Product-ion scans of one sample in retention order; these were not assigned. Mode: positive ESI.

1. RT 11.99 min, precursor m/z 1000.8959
```
623.571/6.2
647.571/2.4
649.589/10.4
658.590/1.8
673.586/2.1
675.605/1.7
677.622/2.8
701.620/42.5
1000.900/100.0
```

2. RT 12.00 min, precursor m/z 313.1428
```
65.042/5.2
91.055/92.4
105.027/4.5
149.022/100.0
205.084/24.1
239.074/9.4
296.185/7.6
313.144/59.0
```

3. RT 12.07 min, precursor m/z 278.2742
```
98.976/29.9
149.023/100.0
158.012/67.6
205.086/37.9
218.034/5.4
218.068/10.7
243.122/4.5
```

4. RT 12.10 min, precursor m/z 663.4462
```
383.135/1.2
383.153/2.0
439.201/8.4
495.268/16.3
551.306/2.6
551.333/18.5
603.248/1.0
607.383/19.2
607.411/7.4
663.448/100.0
```

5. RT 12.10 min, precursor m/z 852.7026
```
550.485/2.4
551.498/4.0
551.520/3.7
552.493/2.2
553.489/1.3
553.517/2.0
577.524/3.5
578.518/6.2
579.502/3.8
579.533/15.0
606.544/1.7
607.562/0.8
765.600/2.2
792.748/1.3
801.625/1.9
801.661/1.0
817.664/3.1
852.708/100.0
```

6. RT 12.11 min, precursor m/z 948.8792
```
365.333/5.4
369.353/7.9
577.521/7.4
603.531/20.2
603.561/5.4
649.520/7.9
649.591/100.0
649.644/42.2
675.661/49.8
931.827/4.0
931.920/14.2
```

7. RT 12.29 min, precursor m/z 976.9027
```
621.554/12.7
623.572/6.8
649.587/57.9
651.604/5.7
675.599/3.5
677.621/21.2
976.901/100.0
```

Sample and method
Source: Homo sapiens
Sample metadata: time: 24 h; treatment: oleic acid 200 uM; strain: HuH-7 Lok; material: cultured hepatoma cells; method: positive mode QTOF lipidomics; genotype: GCKR P446L overexpression; medium: delipidated serum DMEM
Dataset: Metabolomics Workbench ST000678 - GNPS - Functional genomics study on Non Alcoholic fatty liver disease (NAFLD)
